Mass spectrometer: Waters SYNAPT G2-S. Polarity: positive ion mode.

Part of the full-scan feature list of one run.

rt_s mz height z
8 193.916 2.3e2 -
11 158.956 2.1e2 -
11 86.946 1.7e2 -
13 95.968 3.2e2 -
13 133.058 1.9e2 -
13 213.886 1.8e2 -
16 194.934 2.1e2 -
16 172.971 1.8e2 -
16 280.871 1.1e2 -
18 91.047 1.4e2 -
18 219.894 1.0e2 -
19 114.977 2.3e2 -
19 114.962 2.2e2 -
19 192.139 1.1e2 -
20 86.012 1.1e2 -
21 140.960 5.4e2 -
21 213.883 2.3e2 -
21 142.952 1.4e2 -
21 209.975 1.2e2 -
23 195.909 2.5e2 -
23 181.104 2.5e2 -
23 130.959 1.0e2 -
23 193.157 1.0e2 -
24 95.966 4.5e2 -
24 155.969 2.0e2 -
24 90.970 1.3e2 -
25 246.858 3.1e2 -
28 126.980 2.9e2 -
28 96.965 1.7e2 -
28 209.921 1.5e2 -
28 218.864 1.2e2 -
29 193.926 5.3e2 -
29 161.090 5.1e2 -
29 170.092 3.4e2 -
29 219.932 3.3e2 -
29 110.002 2.5e2 -
29 163.107 2.4e2 -
29 194.951 2.1e2 -
29 140.954 2.0e2 -
29 179.986 1.7e2 -
30 182.956 5.8e2 -
30 111.961 4.4e2 -
30 281.101 2.0e2 -
30 112.046 1.6e2 -
30 103.949 1.5e2 -
30 250.118 1.4e2 -
30 260.931 9.2e1 -
32 88.006 2.4e2 -
32 182.129 1.2e2 -
33 197.125 2.9e2 -
33 219.054 2.2e2 -
33 143.953 1.8e2 -
33 98.979 1.4e2 -
33 172.146 1.4e2 -
33 222.124 1.3e2 -
33 177.932 1.1e2 -
34 116.968 3.7e2 -
34 100.925 3.5e2 -
34 138.957 2.5e2 -
34 93.967 2.2e2 -
34 367.270 2.0e2 -
34 252.907 1.4e2 -
35 141.930 2.4e2 -
35 279.864 1.8e2 -
35 199.144 1.8e2 -
35 214.139 1.6e2 -
35 94.954 1.6e2 -
37 126.964 2.6e2 -
37 92.960 2.2e2 -
37 173.925 1.8e2 -
37 183.957 1.1e2 -
37 124.966 1.0e2 -
38 149.017 4.7e2 -
38 192.935 4.0e2 -
38 78.977 2.0e2 -
38 201.883 1.3e2 -
38 190.931 1.2e2 -
38 179.101 1.1e2 -
40 172.972 2.5e2 -
40 98.966 1.9e2 -
40 155.970 1.8e2 -
42 116.969 3.8e2 -
43 140.996 3.7e2 -
43 124.949 2.8e2 -
44 131.075 2.0e2 -
44 136.069 1.6e2 -
44 152.974 1.4e2 -
45 179.059 2.2e2 -
45 135.074 1.9e2 -
45 163.070 1.4e2 -
47 170.091 3.3e2 -
47 56.935 1.4e2 -
48 120.005 2.8e2 -
48 140.063 2.6e2 -
48 209.977 2.4e2 -
48 207.980 2.2e2 -
48 174.144 2.0e2 -
48 159.111 1.8e2 -
48 168.948 1.8e2 -
48 103.949 1.5e2 -
